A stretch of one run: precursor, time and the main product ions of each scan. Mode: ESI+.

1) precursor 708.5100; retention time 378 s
strong (>30%): 551.3262 663.4587 664.4608 708.5062
medium (5-30%): 263.9221 272.9416 288.8968 297.0822 333.8019 344.0531 369.7915 414.9988 439.2042 470.0726 474.8372 493.9137 495.2511 496.2692 552.2245 552.3381 571.3024 607.3874 608.3984 624.5827 664.3185 665.4601 665.4933 706.4882

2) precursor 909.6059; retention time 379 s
strong (>30%): 247.1665
medium (5-30%): 124.0885 171.1338 196.0888 222.8399 248.1707 359.1518 366.9073 402.7399 406.8670 431.2021 447.8891 505.0659 507.3589 515.4313 569.3743 571.6865 578.8045 595.7686 604.7133 685.4429 686.4295 687.4369 712.4439 743.4031 751.7365 868.3406 871.8890

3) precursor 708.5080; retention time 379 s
strong (>30%): 495.2619 663.4517 664.4533
medium (5-30%): 80.9503 184.0748 200.9516 255.2265 275.1188 415.2592 428.6907 433.2361 439.1965 506.9672 524.8044 535.4294 551.3284 569.1819 570.3810 607.3661 608.3923 608.4285 611.5380 648.4417 663.9101 665.4642 687.4578 705.4121 705.4874

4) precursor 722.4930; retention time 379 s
strong (>30%): 685.4362 686.4417
medium (5-30%): 495.2726 551.3285 607.3815 663.4523 664.4525
weak (<5%): 153.1251 170.9987 208.9082 284.8118 302.8354 311.1925 384.7429 439.2042 440.2076 447.7746 478.1654 480.3695 496.2691 497.2536 552.3381 556.3184 585.4445 636.5982 665.4637 666.4574 687.4232

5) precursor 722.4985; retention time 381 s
strong (>30%): 685.4350
medium (5-30%): 551.3409 607.3914 663.4521 664.4534 686.4336
weak (<5%): 177.1136 281.0217 283.1154 285.8155 389.7972 495.2711 496.2781 550.6284 552.3363 555.4060 595.6489 599.7080 603.7391 608.3967 608.4170 619.0729 622.0381 636.3925 642.7736 662.2185 663.3514 715.9984

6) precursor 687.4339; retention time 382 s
strong (>30%): 685.4343
medium (5-30%): 687.4390

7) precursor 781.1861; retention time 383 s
strong (>30%): 184.0751 781.1858
medium (5-30%): 80.9469 116.1049 124.0846 216.8318 239.1272 242.8573 263.9171 291.0019 297.0902 299.0731 306.8308 311.1362 334.8228 357.0677 371.1089 371.8143 452.8309 469.7483 488.7654 507.1177 607.3859 647.5417 664.2633 740.9655 778.6819 779.5750

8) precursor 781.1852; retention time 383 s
strong (>30%): 781.1847
medium (5-30%): 184.0749 356.0662 371.1018 372.1061 373.0991
weak (<5%): 124.0845 213.1516 256.8235 268.8190 296.9089 300.0679 301.0561 342.7803 357.0622 361.0280 396.7505 400.7396 407.3369 412.7758 417.7401 430.0781 445.1281 445.2394 447.1312 482.8681 504.1069 563.3910

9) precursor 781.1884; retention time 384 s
strong (>30%): 781.1893
medium (5-30%): 184.0752 371.1175 373.1169 431.0807 447.1197
weak (<5%): 114.9858 184.8867 186.0880 277.9954 297.0829 299.0451 309.2010 341.0355 342.0183 355.0701 356.0691 357.0677 361.0334 372.1001 389.9719 430.0847 445.1132 531.7396 607.4033 777.5654 778.0101 779.5280

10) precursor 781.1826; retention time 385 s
strong (>30%): 781.1828
medium (5-30%): 116.1070 184.0733 223.0689 299.0644 357.0667 371.1049 372.1026 430.0939 431.0971
weak (<5%): 206.8985 209.0870 269.9914 275.8820 276.9923 284.8187 285.9221 299.0946 373.0964 398.7402 400.7337 407.0302 439.2175 445.1167 451.7205 568.6432 718.8564 779.1078

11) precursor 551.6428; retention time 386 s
strong (>30%): 79.0805 80.9458 107.0855 140.9037 162.0490 213.0246 218.2458 220.8682 223.0181 252.9748 275.1129 298.3421 321.1765 326.1076 336.2711 360.1985 360.8831 370.7895 373.7798 382.3018 383.7802 385.7355 410.8069 460.3043 464.9424 480.3953 531.0299 549.4785

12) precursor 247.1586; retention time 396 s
strong (>30%): 124.0874
medium (5-30%): 80.9468 148.0884 206.1418 247.1622
weak (<5%): 125.0902 128.9694 150.9635 160.9121 163.9772 165.1128 189.1136 213.8700 235.9021

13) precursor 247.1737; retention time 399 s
strong (>30%): 124.0870
medium (5-30%): 80.9476 125.0881 149.0901 189.1155 206.1407
weak (<5%): 83.0608 109.9628 128.9632 181.9524 191.0261 232.8276

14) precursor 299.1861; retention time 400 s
strong (>30%): 299.1820
medium (5-30%): 186.2240 199.0653 253.1749 254.1539 282.2786

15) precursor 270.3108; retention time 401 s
strong (>30%): 101.0708 123.0590 123.0935 132.9896 203.0306

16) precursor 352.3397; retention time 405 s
strong (>30%): 329.3219 330.3303 352.3409
medium (5-30%): 75.0237 87.0626 91.0560 95.0845 97.0893 99.0595 105.0716 111.1127 119.0849 127.0926 169.1968 176.0655 182.8958 217.2007 233.0343 238.1125 241.2332 256.7399 273.2597 284.8106 329.3688 330.2887 331.3115 331.3354 347.3381

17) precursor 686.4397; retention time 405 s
strong (>30%): 686.4419
medium (5-30%): 106.9641 148.9839 176.0520 182.8675 190.8967 206.8918 211.0934 255.9799 256.8250 271.0099 284.8131 315.0338 345.7900 346.7423 349.8309 352.9057 382.3235 403.7240 455.7768 477.7201 512.9761 513.9210 519.2723 635.1234 649.7448 675.6509 683.3799

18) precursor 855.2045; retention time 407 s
strong (>30%): 855.2035
medium (5-30%): 281.0477 299.0692 300.0587 301.0666 342.8809 352.9014 355.0743 356.0834 361.0241 371.1064 372.1031 373.1216 374.1069 375.1022 431.0817 445.1220 576.3904 677.4277 853.2626
weak (<5%): 149.0488 286.8326 297.0783 355.0417 376.1031 432.0839 520.8286 656.9790

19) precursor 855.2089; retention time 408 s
strong (>30%): 855.2053
medium (5-30%): 140.0636 221.0860 223.0654 225.1290 268.0002 281.0443 299.0592 355.0681 356.0588 357.0704 371.0979 372.1216 373.0948 429.0888 430.0837 851.2629
weak (<5%): 149.0487 169.0968 284.9074 298.0889 392.1083 439.4830 448.1126 523.6456 556.9537 802.0969 853.6776

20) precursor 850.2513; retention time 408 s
strong (>30%): 355.0705 356.0759 371.1031 429.0962 445.1283
medium (5-30%): 80.9473 121.0086 190.9028 223.0845 239.0957 270.8419 270.8718 281.0533 290.0055 297.0887 299.0601 299.1047 301.0538 351.2220 354.1467 372.1281 373.0996 374.0801 446.1134 588.7931 642.1253 748.5414 850.2456

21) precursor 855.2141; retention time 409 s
strong (>30%): 855.2062
medium (5-30%): 132.9870 189.0599 223.0689 282.0523 299.0810 330.8406 342.0214 342.7722 355.0749 355.6938 356.0755 371.1021 372.1059 425.0503 429.0852 430.0906 446.1243 508.8276 515.7541 521.2900 523.2821 523.6646 582.9873 603.5493 692.0128 841.5422 852.2518

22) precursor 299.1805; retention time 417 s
strong (>30%): 90.9772 162.8949 184.8899 195.0903 199.0886 200.0870 211.1247 252.8791

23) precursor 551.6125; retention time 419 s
strong (>30%): 80.9470 90.9759 158.9630 548.4670
medium (5-30%): 82.9447 128.9557 141.1293 185.8858 189.9572 190.9119 192.0345 206.9167 216.9247 224.8762 233.8866 251.1381 265.3325 283.2693 298.3438 310.3340 314.9662 320.0366 323.1353 334.9390 378.9275 382.7832 504.8214 548.6100

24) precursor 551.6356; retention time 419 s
strong (>30%): 80.9489 551.6326
medium (5-30%): 97.0961 119.0913 135.8954 158.9604 200.8584 210.1182 211.0916 218.8961 226.9597 232.9630 243.1269 257.1331 258.9026 269.7083 288.9576 297.0013 298.3527 299.0598 340.1908 353.2687 371.0828 388.2921 393.8161 398.7249 427.1973 446.2725

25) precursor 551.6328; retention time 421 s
strong (>30%): 551.6310
medium (5-30%): 80.9479 82.9447 129.9859 135.0025 148.9841 158.9682 213.2394 213.9823 216.9220 222.8504 243.9462 280.8999 298.2647 299.3465 302.7994 311.2991 315.1920 332.8769 379.8846 383.0621 385.0866 387.1447 398.8104 468.0404 528.0806 548.5831
weak (<5%): 276.8797

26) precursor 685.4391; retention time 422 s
strong (>30%): 685.4361
medium (5-30%): 147.9966 156.9842 206.8947 218.9251 236.8555 256.8136 266.7763 279.1225 326.7754 335.0387 339.2443 358.8221 382.7526 389.2224 391.7691 404.7242 436.6908 446.7395 462.4760 486.4740 496.7269 515.9570 516.9745 518.6597 525.9763 599.3411 683.5345

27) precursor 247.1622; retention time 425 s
strong (>30%): 124.0867
medium (5-30%): 80.9468 125.0891 148.0885 149.0828
weak (<5%): 137.9610 162.9060 165.1145 176.8609 189.1147 190.9916 194.8642 206.1352 206.9849 219.8819 228.2423

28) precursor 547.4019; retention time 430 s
strong (>30%): 80.9478 113.1325 184.8857 190.9014 208.8944 216.9234 279.8795 305.1432 410.8570 503.9730 545.4090
medium (5-30%): 172.9826 175.9580 185.9861 211.0532 226.9559 252.9745 268.9581 296.2940 298.3517 309.1945 317.0352 325.1583 330.8785 342.7641 347.8300 392.9589 481.0489

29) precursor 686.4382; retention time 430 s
strong (>30%): 686.4391
medium (5-30%): 82.9449 148.9289 216.9237 244.8209 274.8842 284.8240 284.9234 286.8720 332.1556 332.8444 344.7657 353.2582 359.0294 429.0782 431.0863 449.0034 460.6862 469.7930 521.1634 540.9135 548.2795 549.3798 554.6996 569.2961 569.3821 616.5679 684.5140

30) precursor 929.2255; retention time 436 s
strong (>30%): 227.0359 342.0140 355.0735 371.1055 372.1282 430.0878 447.1117 929.2178
medium (5-30%): 158.9618 216.9277 239.1054 281.0542 297.0978 298.0892 299.0547 300.8927 333.8392 356.0709 357.0919 371.1522 377.2584 382.8616 384.7730 402.8413 430.8786 542.4274 591.7961 784.9493

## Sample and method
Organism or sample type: Homo sapiens
MS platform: maXis
Study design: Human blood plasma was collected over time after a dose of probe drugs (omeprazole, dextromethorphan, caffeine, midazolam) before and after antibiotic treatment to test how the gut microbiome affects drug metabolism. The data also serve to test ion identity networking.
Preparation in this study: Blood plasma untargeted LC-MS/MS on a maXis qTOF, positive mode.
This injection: material: blood plasma; treatment: probe drugs (omeprazole, dextromethorphan, caffeine, midazolam); clinical group: before antibiotics; method: LC-MS/MS positive mode maXis; time: 300 min after dosing
Project: INN - Drug Metabolism Blood
